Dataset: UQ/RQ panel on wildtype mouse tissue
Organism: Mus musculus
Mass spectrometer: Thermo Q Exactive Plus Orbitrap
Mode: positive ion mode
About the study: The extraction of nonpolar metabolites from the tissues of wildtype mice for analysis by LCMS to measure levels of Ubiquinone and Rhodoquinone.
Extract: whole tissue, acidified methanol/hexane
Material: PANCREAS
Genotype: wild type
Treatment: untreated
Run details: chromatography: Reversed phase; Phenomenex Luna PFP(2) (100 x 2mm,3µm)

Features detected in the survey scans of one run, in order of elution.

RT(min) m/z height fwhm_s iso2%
4.97 686.538 1.6e4 7 -
4.97 776.701 1.6e4 6 -
4.98 635.462 2.1e4 24 -
4.99 896.726 2.7e4 4 -
4.99 804.555 2.1e4 12 -
4.99 980.278 2.0e4 39 -
5.00 621.434 2.9e4 7 -
5.00 814.647 2.4e4 4 -
5.00 660.492 1.9e4 40 -
5.00 723.499 1.9e4 4 -
5.00 731.572 1.7e4 6 -
5.00 876.769 1.7e4 5 -
5.00 878.755 1.7e4 7 -
5.00 834.756 1.7e4 6 -
5.01 621.545 3.4e4 4 -
5.01 642.605 3.2e4 4 -
5.01 664.669 2.4e4 10 -
5.01 923.618 1.9e4 9 -
5.02 835.570 3.3e4 15 -
5.02 907.658 2.9e4 17 -
5.02 766.661 2.9e4 6 -
5.02 825.674 2.3e4 9 -
5.02 796.539 2.3e4 12 -
5.02 775.571 2.3e4 38 -
5.02 841.687 2.2e4 7 -
5.02 757.460 2.2e4 22 -
5.02 923.784 2.0e4 6 -
5.02 886.721 2.0e4 14 -
5.02 927.726 2.0e4 18 65
5.02 951.670 1.8e4 21 -
5.02 699.390 1.7e4 4 -
5.02 892.695 1.7e4 6 -
5.02 832.578 1.6e4 12 -
5.03 910.704 3.5e4 40 -
5.03 861.496 3.1e4 4 -
5.03 792.676 2.9e4 3 -
5.03 828.660 2.9e4 4 -
5.03 616.465 2.6e4 109 -
5.03 870.716 2.6e4 9 -
5.03 801.467 2.4e4 10 -
5.03 672.524 2.4e4 28 -
5.03 731.405 2.0e4 7 -
5.03 914.757 1.9e4 3 -
5.03 865.685 1.8e4 6 -
5.03 857.674 1.8e4 9 -
5.03 740.643 1.8e4 4 -
5.03 923.761 1.7e4 22 -
5.04 705.549 3.1e4 6 -
5.04 935.711 3.0e4 7 -
5.04 677.089 3.0e4 4 -
5.04 884.703 3.0e4 16 -
5.04 834.584 2.7e4 30 -
5.04 833.594 2.7e4 6 -
5.04 728.561 2.6e4 38 -
5.04 941.736 2.2e4 12 -
5.04 939.755 2.2e4 31 -
5.04 855.172 1.8e4 4 -
5.04 982.278 1.7e4 38 -
5.05 883.687 4.4e4 12 -
5.05 656.636 3.9e4 5 -
5.05 753.554 3.0e4 11 -
5.05 686.585 2.6e4 3 -
5.05 732.677 2.3e4 4 -
5.05 915.712 1.9e4 18 -
5.05 696.644 1.9e4 9 -
5.05 943.733 1.8e4 23 -
5.05 855.700 1.7e4 12 -
5.06 868.719 2.0e4 4 -
5.06 649.450 1.8e4 10 -
5.07 796.653 4.3e4 5 -
5.07 818.602 1.6e4 8 -
5.08 644.599 4.2e4 6 -
5.08 767.532 1.9e4 42 -
5.09 658.514 1.9e4 5 -
5.09 838.622 1.6e4 8 -
5.11 804.565 2.0e4 5 -
5.11 745.567 1.9e4 18 -
5.12 912.729 3.8e4 17 -
5.12 791.541 2.7e4 25 -
5.12 753.543 2.7e4 6 -
5.12 716.544 2.2e4 36 -
5.12 724.533 2.2e4 6 -
5.12 842.689 2.0e4 20 -
5.12 939.767 1.9e4 6 -
5.12 755.547 1.7e4 4 -
5.12 704.532 1.5e4 4 -
5.13 774.437 4.5e4 14 -
5.13 861.498 3.2e4 23 -
5.13 731.422 2.7e4 22 -
5.13 796.526 2.5e4 15 -
5.13 725.537 2.2e4 7 -
5.14 916.702 1.6e4 8 -
5.15 668.655 1.7e4 2 -
5.15 756.555 1.7e4 71 -
5.16 839.668 2.3e4 3 -
5.16 941.748 2.2e4 7 -
5.16 836.734 2.0e4 15 -
5.16 688.645 1.9e4 4 -
5.16 808.570 1.9e4 4 -
5.16 762.588 1.8e4 4 -
5.16 892.681 1.6e4 4 -
5.16 635.454 1.6e4 14 -
5.17 894.719 3.6e4 18 -
5.17 814.648 1.9e4 6 -
5.17 642.510 1.9e4 25 -
5.17 836.586 1.8e4 14 -
5.17 704.522 1.7e4 30 -
5.18 703.546 2.0e4 11 -
5.18 928.742 1.6e4 10 -
5.19 914.778 2.7e4 8 -
5.20 824.659 4.3e4 4 -
5.20 888.775 3.4e4 11 -
5.20 891.690 3.2e4 9 -
5.20 886.740 2.9e4 8 -
5.20 860.742 2.3e4 7 -
5.20 933.688 2.2e4 10 -
5.20 672.531 2.1e4 10 -
5.20 853.742 2.1e4 6 -
5.20 826.683 1.8e4 6 -
5.20 890.806 1.8e4 7 -
5.20 862.502 1.6e4 6 -
5.21 917.708 3.3e4 21 -
5.21 865.685 2.5e4 7 -
5.21 840.688 1.8e4 7 -
5.21 832.580 1.7e4 6 -
5.22 937.733 3.0e4 40 -
5.22 839.670 2.0e4 6 -
5.23 907.633 1.8e4 3 -
5.23 866.683 1.7e4 10 -
5.23 775.446 1.6e4 7 -
5.24 906.795 2.4e4 4 -
5.24 663.634 2.0e4 7 -
5.25 750.529 2.4e4 39 -
5.25 943.745 2.2e4 10 -
5.25 981.279 2.0e4 33 -
5.25 880.774 2.0e4 8 -
5.25 887.757 1.8e4 12 -
5.26 644.625 4.0e4 7 -
5.26 912.739 3.7e4 10 -
5.26 679.478 2.4e4 23 -
5.26 942.763 1.9e4 10 -
5.26 871.745 1.6e4 3 -
5.26 658.611 1.5e4 4 -
5.27 885.701 3.4e4 58 -
5.27 938.750 2.1e4 26 -
5.29 723.509 1.9e4 17 -
5.29 716.551 1.9e4 12 -
5.29 944.741 1.8e4 14 -
5.29 660.498 1.5e4 5 -
5.30 644.496 3.0e4 265 -
5.30 792.553 2.1e4 27 -
5.30 680.666 2.0e4 12 -
5.31 843.712 3.4e4 12 -
5.31 781.549 1.9e4 16 -
5.32 838.767 2.3e4 8 -
5.32 949.669 1.6e4 6 -
5.32 923.624 1.6e4 14 -
5.33 621.442 3.5e4 41 -
5.33 886.728 2.9e4 5 -
5.33 907.658 2.8e4 31 -
5.33 879.591 2.8e4 74 -
5.33 791.542 2.6e4 69 -
5.33 670.422 2.4e4 71 -
5.33 753.549 2.4e4 6 -
5.33 757.454 2.3e4 28 -
5.33 699.401 2.3e4 6 -
5.33 626.399 2.2e4 20 -
5.33 814.657 2.2e4 11 -
5.33 836.579 2.2e4 57 -
5.33 863.630 2.0e4 4 -
5.33 649.428 2.0e4 10 -
5.33 967.638 2.0e4 7 -
5.33 714.438 1.8e4 5 -
5.33 889.652 1.6e4 4 -
5.34 897.739 4.1e4 41 -
5.34 922.752 2.9e4 16 -
5.34 724.515 1.5e4 6 -
5.35 871.726 2.2e4 11 -
5.35 923.785 2.2e4 14 -
5.35 933.685 1.9e4 6 -
5.36 729.558 2.7e4 6 -
5.36 732.553 2.3e4 43 -
5.36 855.761 2.0e4 10 -
5.36 786.610 1.9e4 28 -
5.36 776.573 1.9e4 97 -
5.36 860.736 1.5e4 9 -
5.37 912.743 2.8e4 3 -
5.37 762.598 2.7e4 36 -
5.37 812.617 1.6e4 25 -
5.37 908.674 1.6e4 16 -
5.38 891.703 3.6e4 4 -
5.38 917.696 2.8e4 6 -
5.38 667.689 2.0e4 12 -
5.39 658.647 3.8e4 7 -
5.39 886.746 3.4e4 3 -
5.39 892.695 2.9e4 6 -
5.39 913.730 2.8e4 10 -
5.39 730.562 2.7e4 63 -
5.39 635.462 2.0e4 22 -
5.39 865.685 1.5e4 5 -
5.40 666.695 3.6e4 13 -
5.40 722.497 3.0e4 5 -
5.40 716.554 1.8e4 45 -
5.40 816.653 1.8e4 24 -
5.40 769.556 1.7e4 18 -
5.41 765.522 2.4e4 73 -
5.41 601.465 1.7e4 10 -
5.41 915.767 1.6e4 6 -
5.42 841.695 4.1e4 10 -
5.43 914.791 3.6e4 8 -
5.43 916.807 3.0e4 11 -
5.43 836.737 2.8e4 8 -
5.43 968.797 2.3e4 3 -
5.43 905.643 1.7e4 17 -
5.43 747.528 1.6e4 39 -
5.43 802.498 1.6e4 9 -
5.44 743.543 3.7e4 7 -
5.44 889.791 2.8e4 7 -
5.44 801.481 1.9e4 8 -
5.44 866.702 1.9e4 6 -
5.44 649.439 1.8e4 10 -
5.44 973.742 1.7e4 4 -
5.45 737.551 2.9e4 12 -
5.45 742.544 2.6e4 10 -
5.45 775.568 2.2e4 9 -
5.45 723.494 1.7e4 4 -
5.45 801.472 1.7e4 9 -
5.46 679.479 2.1e4 36 -
5.46 887.675 2.0e4 6 -
5.46 924.765 1.7e4 14 -
5.47 700.600 3.8e4 6 -
5.48 918.748 3.6e4 7 -
5.48 945.766 2.5e4 7 -
5.48 898.738 1.9e4 4 -
5.50 944.770 3.8e4 4 -
5.50 858.665 1.7e4 10 -
5.51 884.691 2.8e4 25 -
5.51 965.690 2.5e4 3 -
5.51 805.545 1.6e4 4 -
5.52 688.523 2.4e4 291 -
5.52 746.567 2.1e4 4 -
5.52 658.510 1.9e4 64 -
5.52 793.579 1.7e4 22 -
5.52 771.578 1.6e4 18 -
5.53 731.408 2.2e4 33 -
5.53 660.493 1.5e4 127 -
5.54 861.471 3.3e4 9 -
5.54 687.385 2.5e4 18 -
5.54 832.594 1.9e4 7 -
5.54 649.443 1.6e4 6 -
5.55 737.561 2.1e4 7 -
5.55 751.526 1.8e4 18 -
5.56 731.426 2.3e4 9 -
5.56 931.682 1.6e4 23 -
5.57 716.432 2.6e4 6 -
5.58 717.434 3.6e4 6 31
5.58 824.088 2.5e4 4 -
5.58 920.722 2.3e4 6 -
5.58 841.683 2.0e4 7 -
5.58 864.636 2.0e4 13 -
5.59 899.715 3.7e4 5 -
5.59 873.697 3.1e4 4 -
5.59 889.650 2.8e4 12 -
5.59 600.471 2.3e4 38 -
5.59 672.529 2.2e4 264 -
5.59 734.570 2.2e4 18 -
5.59 847.667 2.2e4 6 -
5.59 732.552 2.1e4 31 -
5.60 843.728 1.8e4 8 -
5.61 872.749 3.2e4 12 -
5.61 866.800 2.9e4 7 -
5.61 745.567 2.0e4 28 -
5.61 970.791 1.6e4 3 -
5.62 687.390 2.6e4 30 -
5.63 915.672 3.9e4 11 -
5.63 873.711 1.9e4 6 -
5.63 865.663 1.8e4 7 -
5.63 635.464 1.8e4 18 -
5.63 886.698 1.6e4 7 -
5.64 899.727 3.0e4 2 -
5.64 917.686 2.8e4 6 -
5.64 861.500 2.8e4 7 -
5.64 863.630 2.6e4 23 -
5.65 939.754 2.0e4 7 -
5.65 933.684 1.9e4 17 -
5.65 611.616 1.6e4 28 -
5.65 946.774 1.6e4 4 -
5.66 919.715 3.6e4 10 -
5.66 646.642 2.5e4 9 -
5.66 914.758 2.3e4 9 -
5.66 924.789 2.0e4 20 -
5.66 668.621 1.7e4 34 -
5.66 951.666 1.6e4 11 -
5.67 679.485 1.9e4 9 -
5.68 888.775 2.6e4 12 -
5.68 967.667 2.2e4 10 -
5.68 631.545 1.6e4 26 -
5.68 940.756 1.6e4 21 -
5.69 913.723 3.5e4 44 -
5.69 861.472 3.3e4 10 -
5.69 818.456 3.2e4 84 -
5.69 912.721 3.0e4 24 -
5.69 883.671 2.9e4 14 -
5.69 907.665 2.8e4 9 -
5.69 887.709 2.2e4 15 -
5.69 938.749 2.0e4 18 -
5.69 866.774 2.0e4 7 -
5.69 814.659 1.9e4 7 -
5.69 649.426 1.7e4 4 -
5.69 699.400 1.6e4 10 -
5.70 867.684 3.1e4 12 -
5.70 916.821 3.0e4 9 -
5.71 918.837 2.8e4 7 -
5.71 891.789 2.5e4 3 -
5.71 819.606 2.0e4 20 -
5.72 892.820 3.4e4 9 -
5.72 775.571 2.3e4 55 -
5.72 614.490 1.7e4 20 -
5.72 724.521 1.6e4 61 -
5.73 728.565 2.2e4 44 -
5.73 865.791 2.2e4 7 -
5.73 746.572 2.0e4 12 -
5.74 804.552 3.3e4 74 -
5.74 702.541 2.7e4 71 -
5.74 723.507 2.1e4 38 -
5.75 780.550 3.9e4 92 -
5.75 734.568 2.0e4 17 -
5.76 753.557 2.2e4 10 -
5.77 665.458 3.9e4 8 -
5.77 919.697 2.7e4 6 -
5.77 796.524 2.4e4 28 -
5.77 886.706 2.2e4 34 -
5.78 918.848 2.4e4 4 -
5.78 805.559 1.8e4 39 -
5.78 746.559 1.5e4 4 -
5.79 610.610 3.2e4 12 -
5.79 834.593 2.4e4 42 -
5.79 832.583 2.1e4 10 -
5.79 781.554 1.9e4 41 -
5.79 793.570 1.7e4 22 -
5.80 899.714 4.1e4 8 -
5.82 764.521 3.4e4 97 -
5.83 916.670 3.8e4 5 -
5.83 885.699 3.2e4 19 -
5.83 951.744 3.1e4 4 53
5.83 900.708 3.0e4 6 -
5.83 952.742 2.2e4 7 -
5.84 889.667 2.8e4 7 -
5.84 626.398 2.6e4 71 -
5.84 792.557 2.3e4 35 -
5.86 723.517 1.8e4 7 -
5.86 686.541 1.6e4 187 -
5.87 861.473 3.2e4 11 -
5.87 699.407 1.7e4 16 -
5.89 615.585 3.9e4 52 -
5.89 748.541 1.6e4 22 -
5.89 786.619 1.5e4 2 -
5.89 914.737 1.5e4 22 -
5.90 862.687 1.6e4 4 -
5.91 812.618 1.7e4 33 -
5.91 887.707 1.6e4 12 -
5.92 907.656 3.1e4 12 -
5.92 610.623 3.0e4 5 -
5.92 899.782 3.0e4 16 -
5.92 642.514 1.7e4 14 -
5.93 818.721 2.4e4 6 -
5.93 649.431 2.2e4 39 -
5.93 678.677 2.1e4 10 -
5.93 619.426 1.5e4 32 -
5.94 823.684 2.8e4 6 -
5.94 935.700 2.7e4 11 -
5.94 757.452 2.2e4 26 -
5.94 858.676 1.8e4 7 -
5.94 931.684 1.8e4 16 -
5.94 862.503 1.7e4 55 -
5.95 621.440 3.0e4 140 -
5.95 883.684 3.0e4 10 -
5.95 920.708 2.8e4 8 -
5.95 840.675 2.7e4 10 -
5.95 674.420 1.6e4 7 -
5.95 660.666 1.5e4 7 -
5.96 867.689 4.3e4 14 -
5.96 835.575 3.3e4 15 -
5.96 935.706 3.2e4 55 -
5.96 813.639 2.6e4 8 -
5.96 814.648 2.6e4 7 -
5.96 631.625 2.2e4 53 -
5.96 908.668 1.9e4 15 -
5.96 775.430 1.7e4 4 -
5.96 746.577 1.7e4 7 -
5.96 959.694 1.7e4 10 75
5.96 794.637 1.7e4 7 -
5.96 882.662 1.5e4 9 -
5.97 898.780 4.5e4 11 -
5.97 877.729 2.3e4 7 -
5.97 751.524 1.6e4 68 -
5.97 693.456 1.6e4 10 -
5.98 614.483 1.6e4 20 -
5.98 772.633 1.6e4 3 -
6.00 933.683 2.7e4 33 -
